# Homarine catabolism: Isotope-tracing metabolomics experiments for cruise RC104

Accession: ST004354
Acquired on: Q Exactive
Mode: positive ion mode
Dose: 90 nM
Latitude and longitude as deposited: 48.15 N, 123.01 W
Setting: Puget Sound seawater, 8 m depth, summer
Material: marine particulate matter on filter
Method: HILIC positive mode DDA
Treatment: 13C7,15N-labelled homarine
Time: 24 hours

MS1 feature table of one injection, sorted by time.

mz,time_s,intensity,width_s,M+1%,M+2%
126.0412,1408,6.5e4,189,-,-
328.9774,1408,6.1e4,111,-,-
314.0003,1409,5.2e4,120,14,-
141.0507,1412,2.8e6,407,-,-
97.9917,1412,2.1e6,405,-,-
119.0397,1413,8.7e4,7,-,-
391.2838,1415,1.3e5,10,20,-
436.3417,1415,4.6e4,19,-,-
95.0495,1416,5.6e5,15,-,-
157.0283,1420,1.4e5,116,-,-
119.0397,1427,9.4e4,46,-,-
157.9793,1427,5.0e4,52,-,-
95.0495,1429,6.9e5,11,-,-
118.0350,1433,3.1e5,44,-,-
171.9592,1433,7.4e4,126,-,-
173.9923,1433,7.3e4,87,-,-
391.2837,1435,1.0e5,11,-,-
142.0516,1436,3.8e5,256,-,-
130.9328,1436,7.2e4,78,-,-
95.0495,1437,8.6e5,8,-,-
128.9535,1437,1.1e5,7,-,-
83.0380,1439,4.7e4,19,-,-
158.0148,1440,1.2e5,80,-,-
182.0773,1441,1.5e5,123,15,-
82.0143,1444,5.7e5,103,-,-
101.0255,1444,2.2e5,77,6,-
132.9658,1444,7.6e4,49,-,-
159.0613,1444,6.5e4,68,-,-
98.9950,1444,5.2e4,113,-,-
83.0151,1445,8.0e4,62,-,-
120.0237,1445,6.8e4,70,-,-
143.0483,1447,4.0e5,292,5,-
116.0020,1450,3.8e5,96,3,-
118.0350,1452,3.7e5,21,-,-
143.0300,1452,1.4e5,89,-,-
159.0076,1452,5.1e4,101,-,-
100.0247,1453,1.6e6,87,3,15
90.5263,1453,9.6e4,47,-,-
120.0326,1453,6.6e4,58,-,-
84.0118,1456,9.5e4,102,-,-
195.9742,1457,7.8e4,402,-,-
219.9891,1459,4.6e4,32,25,-
284.9266,1461,7.8e4,29,-,-
244.9342,1461,6.9e4,28,-,-
90.0918,1462,1.1e5,61,-,-
220.9193,1462,6.5e4,28,-,-
119.0358,1462,5.1e4,56,-,-
95.0442,1464,1.7e5,59,-,-
350.8983,1464,4.9e4,36,26,25
163.0326,1467,1.9e5,36,-,-
260.1505,1469,1.2e5,96,-,-
87.0558,1469,6.8e4,32,-,-
260.9118,1469,6.0e4,25,-,-
123.0071,1471,1.6e5,38,-,-
74.0607,1472,7.6e5,25,-,-
80.9803,1475,4.9e4,28,-,-
96.0529,1478,8.6e4,49,-,-
98.9906,1480,6.5e4,31,-,-
104.0085,1481,1.0e5,11,-,-
91.5428,1481,9.7e4,36,-,-
65.0197,1481,6.4e4,11,-,-
113.0711,1481,5.1e4,44,-,-
486.8515,1483,6.3e4,6,-,-
77.0391,1483,6.1e4,13,-,-
538.3752,1484,5.7e4,6,-,-
261.1430,1484,4.7e4,16,-,-
129.0894,1485,5.1e4,14,-,-
129.3321,1486,7.1e4,16,-,-
188.9481,1486,6.0e4,6,-,-
94.0655,1487,5.3e4,15,-,-
74.0606,1489,1.2e6,23,-,-
128.9257,1489,9.5e4,13,-,-
253.9313,1489,4.8e4,12,-,-
266.9287,1489,4.8e4,21,-,-
128.9800,1491,1.3e5,16,-,-
603.8134,1491,4.9e4,6,-,-
820.8195,1493,6.6e4,8,-,-
458.8653,1493,4.8e4,16,-,-
454.8421,1494,4.6e4,15,-,-
129.3328,1495,2.1e5,13,-,-
